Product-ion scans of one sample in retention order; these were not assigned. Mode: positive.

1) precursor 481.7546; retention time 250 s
ProductMz   rel_int
  110.072        42
  116.071        30
  120.081       100
  121.089        24
  129.104        20
  159.088        17
  169.096        14
  177.104        13
  183.153        35
  199.109        43
  209.090        13
  211.141        14
  217.134        58
  218.140        18
  219.148        13
  223.108        26
  226.117        15
  227.106        46
  229.155        28
  245.129        42
  316.167        16
  326.175        12

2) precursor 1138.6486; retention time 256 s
ProductMz   rel_int
  212.141        15
  230.113        13
  244.130        13
  326.211        13
  342.175        24
  358.199        17
  360.189        12
  455.265        22
  472.293        13
  583.324        72
  653.401        13
  682.396        13
  766.483        14
  781.458        35
  782.474        16
  827.428        53
  828.423        29
  894.540        27
  940.510        64
  941.514        51
  942.510        13
 1138.648       100

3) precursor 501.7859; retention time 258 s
ProductMz   rel_int
   86.096        10
  120.080        24
  127.086        19
  136.075        39
  155.081        37
  183.148        13
  185.164        46
  211.146         7
  213.159        24
  217.133        46
  229.154       100
  230.156        17
  233.128        16
  240.170         7
  245.128        30
  261.123        17
  263.133         6
  286.174        22
  302.149         9
  383.228        24
  384.231         9
  399.201        13

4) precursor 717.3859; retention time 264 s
ProductMz   rel_int
  120.081         9
  169.133        36
  197.128        11
  217.133        10
  245.114       100
  246.117         9
  292.127         9
  310.138        24
  342.179        20
  381.212        23
  409.206        47
  410.211         9
  427.268         8
  455.263        19
  472.291        11
  480.280        11
  508.274        31
  509.274         9
  555.328         8
  583.322        33
  584.325        15
  607.341         8

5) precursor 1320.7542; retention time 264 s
ProductMz   rel_int
  169.129        20
  229.156        12
  230.116        16
  263.142        11
  296.199        24
  326.208        17
  344.184        18
  360.192        14
  395.273        24
  583.319        37
  584.321        19
  594.308        12
  736.443        13
  827.427        18
  849.507        12
  926.502       100
  927.504        33
  928.494        21
  977.583        18
  978.555        15
 1083.007        12
 1320.760        70

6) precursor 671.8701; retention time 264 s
ProductMz   rel_int
  120.080        37
  126.054        30
  129.102        31
  136.076        29
  169.133        83
  183.149        60
  197.128       100
  198.127        28
  199.110        35
  211.143        43
  215.138        46
  217.132        31
  229.152        56
  230.110        27
  244.125        30
  245.127        38
  296.199        37
  297.204        29
  338.148        25
  344.182        33
  345.183        24
  583.320        27

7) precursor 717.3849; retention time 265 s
ProductMz   rel_int
  120.080        16
  169.134        34
  183.150        17
  197.128        13
  215.136        15
  217.134        19
  227.179        12
  229.153        18
  245.114       100
  284.193        16
  310.138        18
  326.209        12
  342.179        21
  358.202        13
  381.210        27
  409.209        58
  455.264        11
  480.283        13
  508.276        38
  555.328        13
  583.321        33
  584.317        11

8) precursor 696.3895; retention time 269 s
ProductMz   rel_int
  120.079        12
  155.120        10
  183.113         7
  195.111        10
  197.128         9
  200.138        44
  217.134         8
  229.152         8
  245.113       100
  246.117        10
  308.198         8
  342.180        21
  355.159         7
  358.211         8
  427.266        10
  455.265        13
  472.290         7
  537.308         9
  555.324         7
  583.324        24
  584.325         8
  638.348        10

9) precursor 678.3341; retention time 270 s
ProductMz   rel_int
  116.070        11
  136.076         6
  183.149        57
  184.154         7
  209.126         6
  211.144        61
  212.146        16
  229.155        20
  240.050         6
  245.130         7
  257.094        10
  258.061        24
  325.139       100
  326.140        14
  326.206        27
  327.210         7
  353.134        52
  354.136        15
  450.187        16
  535.276         6
  563.271         7
  678.329         9

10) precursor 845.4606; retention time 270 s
ProductMz   rel_int
   86.097         6
  169.131         6
  173.129         7
  211.142         6
  226.118         8
  227.101         5
  229.155         9
  245.114        50
  246.115         8
  296.196         6
  340.163        18
  341.174         6
  342.182         8
  408.208         7
  453.242        10
  454.255         7
  455.268         9
  583.321         8
  584.308         6
  771.417         6
  827.427         7
  843.398       100

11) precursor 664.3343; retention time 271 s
ProductMz   rel_int
  120.079         9
  136.076        26
  183.149        22
  184.154         7
  197.129         6
  199.105         8
  211.144        16
  227.099         6
  229.099         9
  229.155        13
  230.108         5
  245.116         8
  257.094       100
  258.097        13
  295.165        19
  342.182        27
  343.185        10
  344.181         5
  370.179        18
  372.181         6
  583.323         8
  622.032         7

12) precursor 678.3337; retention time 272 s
ProductMz   rel_int
  116.070        16
  183.148        58
  184.152         9
  211.143        61
  212.148         7
  213.155         4
  229.153        13
  240.050         4
  257.094         5
  258.061        21
  259.067         3
  307.127         4
  325.140       100
  326.143        24
  326.206        24
  327.141         6
  327.209         7
  353.134        53
  354.137        12
  450.190        12
  451.187         3
  563.269         4

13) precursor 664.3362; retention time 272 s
ProductMz   rel_int
   86.097         6
  136.076        18
  183.149        24
  184.152         6
  199.110         7
  211.143        19
  227.105         7
  229.102        12
  229.154        17
  230.117         7
  244.129         7
  245.117        10
  257.094       100
  258.096        23
  295.163         9
  324.231         6
  337.228         6
  342.181        29
  344.182         6
  370.177        24
  371.183         6
  622.020        14

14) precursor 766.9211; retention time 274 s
ProductMz   rel_int
  169.133        49
  197.128        28
  199.108        31
  227.103        37
  229.118        17
  229.152        24
  245.125        26
  292.128        18
  310.140        30
  342.181        21
  344.180        68
  345.184        17
  381.210        67
  409.207       100
  410.209        38
  455.264        38
  480.277        19
  508.277        55
  509.278        19
  583.324        59
  584.325        24
  607.350        21

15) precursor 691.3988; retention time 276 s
ProductMz   rel_int
  120.081        34
  126.055        32
  167.118        29
  169.133        35
  183.148        38
  199.110        42
  211.144        49
  217.133        38
  227.102       100
  229.118        52
  230.113        41
  245.128        51
  308.192        37
  326.170        35
  342.181        64
  344.181        78
  345.183        29
  427.263        36
  455.266        36
  555.327        39
  583.320        92
  584.321        33

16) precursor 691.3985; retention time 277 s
ProductMz   rel_int
  116.071        26
  169.131        29
  183.147        37
  195.110        27
  197.127        27
  199.107        30
  211.144        34
  217.135        50
  227.103        63
  229.117        29
  245.128        76
  326.203        37
  342.179        44
  344.179       100
  358.211        25
  424.747        28
  427.270        29
  455.264        64
  472.290        27
  538.293        32
  583.320        84
  584.318        46

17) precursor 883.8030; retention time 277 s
ProductMz   rel_int
  101.069        28
  126.055        35
  173.128        35
  199.111        40
  211.142        29
  217.132        26
  226.117        99
  227.105        46
  229.118        33
  229.156        61
  230.112        32
  244.127        31
  245.113        33
  340.160       100
  344.179        84
  360.185        63
  425.248        49
  453.242        38
  454.242        28
  583.318        34
  584.321        28
  817.103        32

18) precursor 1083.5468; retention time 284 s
ProductMz   rel_int
  183.145        19
  211.140        11
  215.137        13
  230.113        14
  245.112        11
  247.121        15
  314.167        10
  326.202        19
  337.220        19
  365.212        20
  430.219        13
  462.274        12
  572.325        12
  577.299        10
  609.331        13
  610.316        16
  676.367        12
  719.335        19
 1055.560        12
 1056.543        15
 1066.540        11
 1083.551       100

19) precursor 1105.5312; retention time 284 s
ProductMz   rel_int
  143.130         7
  226.129         8
  227.103        10
  230.109         9
  245.114        12
  246.134         6
  256.132         6
  331.158         8
  344.182        20
  345.188        14
  360.189         6
  471.281         7
  472.189         6
  515.263         9
  578.271         7
  583.326        12
  648.270         6
  683.516         6
  926.509        11
  991.257         7
 1085.563        10
 1105.529       100

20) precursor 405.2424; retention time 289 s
ProductMz   rel_int
   84.047        18
   85.029         9
  110.069         9
  120.080        11
  129.101        11
  147.073        11
  158.063        10
  194.114        11
  195.151        11
  211.121         9
  211.176        14
  214.121       100
  215.122        18
  218.121         9
  223.141        26
  228.106        11
  229.139        15
  243.147        21
  293.177         9
  324.209         9
  341.239         9
  342.220         9

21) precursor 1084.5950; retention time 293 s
ProductMz   rel_int
  120.080        14
  173.087        12
  199.107        20
  227.101        17
  229.156        15
  247.126        13
  308.193        17
  337.222        13
  342.175        17
  344.181       100
  345.185        15
  365.215        15
  537.299        16
  583.322        27
  585.330        19
  624.373        13
  638.352        16
  848.450        13
  926.503        38
  927.505        17
  928.484        15
 1055.534        14

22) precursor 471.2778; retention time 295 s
ProductMz   rel_int
  110.096        28
  126.087        17
  129.101        24
  153.100        23
  154.094        21
  156.101        19
  171.168        16
  195.115        23
  199.104        21
  223.109        21
  223.181        31
  230.107        16
  246.100        16
  259.185        17
  269.184        68
  270.187        20
  312.190       100
  312.233        18
  313.194        24
  326.205        45
  344.675        16
  362.182        25

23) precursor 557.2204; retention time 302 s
ProductMz   rel_int
  129.103        21
  195.066        15
  196.058        14
  212.104        15
  213.072        20
  235.126        14
  244.123        17
  253.127        14
  264.112        22
  265.117        15
  281.099        69
  282.100        29
  299.106        16
  300.118        17
  310.125        14
  367.136        25
  385.146        33
  453.170        21
  454.173        17
  471.184        32
  472.185        17
  557.221       100

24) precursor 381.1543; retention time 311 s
ProductMz   rel_int
   94.051        10
  105.034       100
  109.062         8
  109.079         8
  110.073        10
  118.048         7
  146.036        10
  159.005         8
  163.058        12
  168.054         8
  185.075        11
  212.085         9
  231.127        22
  232.119        14
  262.133         8
  274.928         8
  277.916         8
  280.145        14
  339.122         8
  365.119         8
  365.328         8
  381.152        18

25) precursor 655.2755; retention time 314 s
ProductMz   rel_int
   84.082         3
  127.096         2
  129.129         2
  134.078         2
  137.070         2
  181.099         2
  183.142         2
  199.104         2
  229.152         3
  245.115         3
  281.122         2
  322.168         2
  422.078         2
  509.246         2
  516.272         3
  531.610         3
  554.131         2
  579.782         2
  596.252         3
  597.261         3
  653.356         3
  655.274       100

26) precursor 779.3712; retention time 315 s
ProductMz   rel_int
  116.069         5
  138.894         6
  157.109         5
  185.090         6
  198.124        13
  226.115        18
  245.105         7
  280.143        80
  281.145        20
  308.137       100
  309.141        27
  355.162         6
  393.187         9
  414.666         5
  426.223         6
  472.236        24
  473.222         6
  473.248         7
  571.289         6
  601.286         5
  622.039         6
  714.664         6

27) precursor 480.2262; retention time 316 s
ProductMz   rel_int
   84.078         7
   86.099         7
  123.052         7
  129.099         8
  146.056         7
  162.136         7
  167.064        11
  213.067         8
  238.098        23
  248.116        19
  264.150         7
  266.092        13
  266.127       100
  267.131        18
  268.101         7
  271.109         7
  292.123         8
  294.124         7
  299.123         7
  356.109         8
  395.081         7
  468.220         7

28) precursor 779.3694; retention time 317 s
ProductMz   rel_int
  203.103         7
  211.101         6
  226.113        10
  229.117         9
  235.119         7
  280.141        53
  281.148        14
  308.138       100
  309.136        19
  310.146         6
  337.119         8
  355.164         9
  405.197         8
  455.201        10
  472.090         6
  472.237        11
  473.243        10
  572.232         6
  572.668         6
  583.322         7
  607.779         6
  636.787         6

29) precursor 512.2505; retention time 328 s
ProductMz   rel_int
   77.071         7
   83.001         7
   85.088         8
  129.106        12
  133.099         7
  136.070         7
  147.110         7
  167.057         8
  185.075        11
  212.076         9
  213.060        10
  253.132         6
  271.148         7
  280.145       100
  281.149        25
  308.135        28
  331.211         8
  361.683         7
  364.166         8
  410.133         7
  411.193         7
  503.392         7

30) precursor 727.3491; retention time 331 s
ProductMz   rel_int
  110.065        11
  142.055        12
  183.149        62
  211.145        42
  212.148        14
  213.148        10
  229.159        18
  230.110        16
  238.974        10
  249.138        10
  307.081        15
  326.207        26
  326.255        10
  374.159       100
  375.159        46
  402.157        46
  403.165        14
  487.776        12
  499.212        22
  536.797        10
  584.300        10
  612.285        17

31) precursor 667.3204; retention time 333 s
ProductMz   rel_int
  110.067         4
  131.909         3
  148.074         4
  185.071         6
  195.052         8
  213.067         7
  214.073         3
  233.132         3
  260.984         3
  264.113        86
  265.115        15
  266.115         5
  280.201         3
  292.108       100
  292.708         4
  293.108        38
  403.151         3
  533.353         4
  558.731         3
  602.031         4
  622.030        14
  630.343         3

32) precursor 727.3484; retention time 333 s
ProductMz   rel_int
  116.068         8
  183.148        46
  199.106         8
  211.143        59
  212.144         9
  229.155        12
  258.143         8
  307.083        13
  326.203        37
  327.206        10
  363.181         7
  374.161       100
  375.164        32
  402.154        42
  403.158        11
  485.750         8
  491.202         8
  499.210        14
  504.146         8
  615.150         8
  658.289         9
  696.292         8

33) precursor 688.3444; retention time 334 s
ProductMz   rel_int
  116.071        18
  183.149        77
  184.151        13
  211.143        91
  212.148         7
  217.119         4
  229.155        14
  250.058        20
  268.070        46
  269.073         6
  326.206        28
  327.207         6
  335.150       100
  336.154        28
  363.145        74
  364.146        20
  365.153         7
  460.193        16
  460.276         5
  461.205         9
  573.280         7
  602.010         5

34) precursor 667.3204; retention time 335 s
ProductMz   rel_int
  150.059         5
  185.069        11
  195.058        12
  195.113         5
  213.069         7
  229.155         6
  257.129         5
  264.112       100
  265.116        27
  280.154         4
  292.107        87
  293.108        25
  294.113         6
  319.089         5
  356.192         5
  361.207         5
  539.995         6
  602.025         5
  605.858         5
  622.030        24
  623.030         5
  662.345         5

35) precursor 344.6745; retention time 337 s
ProductMz   rel_int
   83.060        20
   84.013        18
   84.083        21
  102.090        19
  105.033        33
  110.074        64
  116.067        37
  130.088        19
  137.075        21
  168.078        18
  184.062        27
  221.132        27
  234.984        23
  248.150        18
  250.059        27
  264.089        20
  267.087        26
  268.066        27
  303.116        23
  307.093        19
  335.148       100
  336.151        22

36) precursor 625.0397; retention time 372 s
ProductMz   rel_int
  289.942         2
  331.952         3
  351.960         3
  393.970         4
  413.975         3
  415.973         3
  455.984         3
  475.992         4
  477.987         7
  540.004        16
  541.008         4
  558.012         6
  622.030       100
  623.031        38

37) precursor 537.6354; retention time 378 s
ProductMz   rel_int
   80.948        15
   86.103        13
  105.068        22
  125.069        23
  159.090        15
  164.073        13
  167.068        12
  174.054        14
  185.167        17
  224.090        13
  238.214        14
  262.128        17
  270.141        13
  270.210        18
  277.117        14
  280.143       100
  281.143        15
  287.097        13
  308.146        21
  309.158        13
  359.157        13
  397.064        13

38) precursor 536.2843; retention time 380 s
ProductMz   rel_int
   86.096        17
  120.083        17
  126.060        10
  183.162         9
  212.052        11
  214.078        12
  217.089        11
  220.798        10
  229.156        12
  239.100        10
  256.227        14
  269.201         9
  280.144       100
  281.148        29
  285.127         9
  327.200        18
  327.229         9
  342.130        12
  348.168        11
  423.100        11
  466.223         9
  489.254         9

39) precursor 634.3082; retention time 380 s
ProductMz   rel_int
   95.085         9
   98.988        11
  103.865        11
  110.065         9
  116.074         9
  120.078         9
  121.100        11
  149.153        10
  155.012        24
  173.020        28
  201.100         9
  229.149        11
  234.978        11
  291.001        11
  296.029        13
  308.298        18
  309.010        12
  327.021        12
  339.287       100
  340.292        27
  421.205        10
  434.953        10

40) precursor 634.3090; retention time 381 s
ProductMz   rel_int
   90.054        13
  109.104        13
  135.117        20
  155.007        17
  173.020        40
  196.061        16
  251.089        14
  252.988        16
  265.314        16
  290.998        13
  327.021        17
  327.186        15
  339.289       100
  340.290        30
  341.292        16
  399.920        13
  402.708        16
  459.722        12
  479.884        12
  517.918        13
  591.249        12
  632.346        16

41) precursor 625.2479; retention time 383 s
ProductMz   rel_int
  289.942         3
  331.953         3
  393.969         6
  413.974         3
  455.984         4
  475.991         4
  477.988         7
  478.990         3
  540.005        15
  541.009         4
  558.015         5
  622.029       100
  623.031        34

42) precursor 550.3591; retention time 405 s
ProductMz   rel_int
  114.103        27
  129.100        12
  132.114        22
  153.126         9
  159.091        17
  161.098        10
  173.027        10
  192.956        10
  194.070         9
  195.055        12
  200.880        11
  212.079       100
  213.081        10
  227.977        10
  245.956        11
  256.219         9
  286.115        18
  309.151        10
  339.289        20
  419.261        11
  437.128        10
  550.366        37

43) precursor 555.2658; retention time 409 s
ProductMz   rel_int
  123.114         8
  137.014         8
  141.067         8
  198.973        56
  199.019        11
  216.986         9
  217.019         9
  217.898         9
  267.127         9
  324.155         9
  339.289        10
  343.222        12
  386.058         9
  463.218       100
  463.300        17
  464.206        11
  464.229        16
  467.176         9
  476.042         9
  510.032         9
  552.366         8
  555.263        34

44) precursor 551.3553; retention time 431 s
ProductMz   rel_int
  107.066         3
  110.113         3
  112.091         3
  114.948         4
  128.111         4
  140.086         3
  158.094         4
  184.074         9
  184.896         3
  186.086         3
  198.078         3
  241.108         3
  247.236         4
  259.121         3
  266.189         3
  287.154         4
  301.146         3
  327.225         4
  357.228         3
  358.157         3
  459.215         3
  551.354       100

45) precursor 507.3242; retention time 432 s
ProductMz   rel_int
   83.010         3
   85.100         4
   86.097         3
   95.083         4
  135.118         3
  152.067         3
  155.013         3
  155.067         4
  168.080         3
  200.096         4
  211.137         3
  213.055         3
  218.950         3
  230.122         3
  232.137         3
  243.114         4
  270.170         3
  347.008         4
  353.293         6
  355.198         3
  465.236         3
  507.326       100

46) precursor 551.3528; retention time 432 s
ProductMz   rel_int
  111.052         5
  127.037         5
  149.031         4
  151.108         4
  154.012         5
  156.071         5
  157.074         4
  171.064         4
  184.074         9
  186.099         5
  195.004         5
  210.051         4
  255.179         4
  284.825         5
  312.199         5
  331.967         5
  341.304         5
  343.271         4
  353.305         6
  417.655         5
  548.310         6
  551.354       100

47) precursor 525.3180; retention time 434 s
ProductMz   rel_int
   95.085        19
   98.983        20
   99.079         8
  102.052         7
  104.104        14
  135.112         8
  155.008        17
  169.135         7
  173.019         9
  177.166         8
  184.073        70
  207.166         6
  247.047         9
  279.270         9
  301.137         8
  313.206         7
  335.298         8
  353.304       100
  353.356         6
  354.308        22
  355.317         7
  413.231         6

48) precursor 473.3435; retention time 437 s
ProductMz   rel_int
  123.041         5
  131.082         4
  139.044         6
  174.038         4
  257.244         5
  257.955         4
  261.103         5
  262.170         4
  283.146         4
  286.175         8
  321.801         5
  327.232         4
  331.233         5
  339.214         5
  345.226         4
  346.246         5
  374.169         4
  378.925         4
  405.197         7
  431.218         4
  453.097         4
  473.343       100

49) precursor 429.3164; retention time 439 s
ProductMz   rel_int
  119.089         7
  130.087         7
  159.003         5
  163.067         6
  168.993         6
  172.074         6
  192.131         5
  220.860         5
  236.122         5
  244.127         5
  244.161         7
  261.127         9
  267.111         5
  303.221         5
  324.321        17
  325.327         7
  337.181         5
  357.033         5
  369.313         5
  407.168         6
  426.968         5
  429.318       100

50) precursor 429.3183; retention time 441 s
ProductMz   rel_int
   84.082         9
  126.096        11
  140.063        12
  158.064        13
  171.012        11
  173.072        10
  208.091         9
  213.014        11
  213.069        10
  220.931        11
  261.161        11
  268.126        10
  324.327        17
  326.327        11
  327.229        18
  328.157         9
  339.217        16
  340.217         9
  375.285        10
  385.149        10
  412.294         9
  429.319       100

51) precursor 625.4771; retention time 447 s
ProductMz   rel_int
  269.933         3
  287.945         2
  289.940         3
  292.925         2
  309.957         2
  327.230         6
  328.234         3
  331.952         4
  351.955         2
  373.965         2
  393.969         5
  413.973         4
  415.972         4
  455.985         3
  475.994         5
  477.990         9
  540.003        12
  541.012         6
  558.014         6
  559.020         3
  622.028       100
  623.032        63

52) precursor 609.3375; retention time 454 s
ProductMz   rel_int
  101.079         4
  113.063         5
  118.905         5
  149.016         5
  167.057         5
  218.080         4
  246.060         4
  302.131         4
  310.232         5
  311.244        11
  314.201         5
  326.209         4
  327.233        20
  328.229        15
  328.939         4
  345.240         8
  373.900         4
  420.814         6
  432.730         6
  463.202         5
  491.942         6
  609.339       100

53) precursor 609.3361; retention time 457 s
ProductMz   rel_int
   97.100        12
  140.072         9
  177.054        10
  182.023        10
  184.016        12
  184.888        10
  235.133        11
  293.207        13
  321.233        20
  327.226        30
  327.269        11
  328.240        29
  329.241        17
  331.182         9
  336.222        10
  339.181        10
  341.204        13
  349.000        11
  398.066        10
  441.210        15
  459.130        10
  609.340       100

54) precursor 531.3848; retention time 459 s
ProductMz   rel_int
  112.091         3
  120.080         4
  129.100         3
  157.114         5
  160.969         3
  170.070         3
  203.137         3
  204.920         3
  229.166         4
  233.132         4
  261.058         4
  263.198         3
  268.113         4
  312.228         3
  327.215         3
  337.163         3
  433.297         3
  435.161         3
  443.334         4
  445.157         3
  529.312         3
  531.385       100

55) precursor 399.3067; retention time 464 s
ProductMz   rel_int
   82.941         5
   93.064         5
   95.046         5
  108.058         6
  115.967         7
  116.973         5
  119.958         6
  125.031         6
  126.969        15
  159.028         5
  189.003         6
  201.179         5
  228.924         5
  285.227         5
  294.190         5
  296.817         6
  330.958         5
  340.126         5
  346.176         6
  374.027         5
  381.242         5
  399.308       100

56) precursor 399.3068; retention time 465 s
ProductMz   rel_int
   97.989         7
  115.969        10
  116.072         6
  146.104         5
  159.016         5
  166.129         6
  172.132         7
  173.142         6
  224.172         7
  235.161         5
  248.968         5
  271.941         5
  277.929         5
  281.173         5
  309.973         8
  313.215         5
  331.215         6
  334.926         5
  339.232         5
  357.224         5
  359.248         5
  399.306       100

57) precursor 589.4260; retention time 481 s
ProductMz   rel_int
   86.097         9
   95.089         9
  112.089         7
  155.008         8
  190.119         7
  242.840         6
  264.081         7
  265.130         6
  266.254         6
  269.165         7
  273.194         7
  287.245         8
  301.136        13
  305.242         7
  307.195         6
  318.124         6
  351.247        10
  425.315         9
  439.109         7
  586.142         7
  587.032         6
  589.429       100

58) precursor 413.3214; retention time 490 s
ProductMz   rel_int
  121.063         6
  128.059         7
  139.081         7
  146.102         5
  154.133         7
  159.086         7
  175.099         6
  177.038         5
  187.144         6
  191.113         6
  203.146         6
  229.143         6
  243.984         6
  286.155         5
  288.142         6
  301.141         5
  331.229         5
  341.289         8
  357.247         5
  366.287         7
  375.366         6
  413.322       100

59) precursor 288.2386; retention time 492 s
ProductMz   rel_int
  107.082       100
  119.083        62
  129.070        73
  131.086        68
  133.103        65
  137.134        58
  145.102        76
  159.114        60
  161.093        68
  161.137        62
  171.114        70
  177.125        61
  177.166        61
  183.117        83
  199.142        54
  203.145        86
  203.181        60
  217.159        59
  259.207        55
  259.250        70
  269.224        64
  288.239        97

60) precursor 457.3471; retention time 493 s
ProductMz   rel_int
  129.107         8
  139.084         8
  156.082        10
  170.968         8
  184.067        10
  185.080         7
  195.102         8
  207.143         8
  209.096         8
  220.863        10
  245.013         7
  269.116         8
  309.288         7
  310.124        12
  314.198         7
  315.909         8
  327.222         7
  384.202         7
  411.354         8
  414.343        11
  455.231         7
  457.352       100

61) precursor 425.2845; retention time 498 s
ProductMz   rel_int
  164.938         7
  165.096        10
  173.069         9
  179.186         9
  182.869         8
  184.975         8
  197.128         8
  211.081        10
  230.034        12
  233.068        10
  246.072         8
  273.156         9
  284.808         9
  307.183        10
  319.107         8
  324.327         9
  338.175         8
  358.123        10
  364.163         8
  377.228         8
  386.218         9
  425.288       100

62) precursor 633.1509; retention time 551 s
ProductMz   rel_int
  223.065        18
  225.047        13
  266.997         9
  268.992        11
  271.011         8
  284.811        10
  287.001        12
  298.075         7
  300.068        10
  301.056        17
  315.732         7
  324.703         7
  330.853         7
  355.066         7
  356.070        19
  357.071        27
  358.065        17
  373.096        10
  374.111         6
  375.095         7
  631.484         8
  633.147       100

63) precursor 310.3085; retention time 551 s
ProductMz   rel_int
   96.084        12
  111.110        10
  112.074        10
  113.082        10
  116.107        14
  126.091        10
  137.073        11
  145.102        11
  156.131        12
  161.037        10
  164.876        19
  172.095        10
  186.877         9
  202.871         9
  218.859        11
  218.909        13
  226.222        11
  226.272        11
  233.208         9
  256.259        11
  308.202        11
  310.308       100

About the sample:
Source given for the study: environmental samples
Acquired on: maXis
Preparation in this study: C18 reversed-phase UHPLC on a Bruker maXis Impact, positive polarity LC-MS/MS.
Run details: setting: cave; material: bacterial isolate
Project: Cave Bacteria Metabolic Profiling
Tags: Cave Bacteria
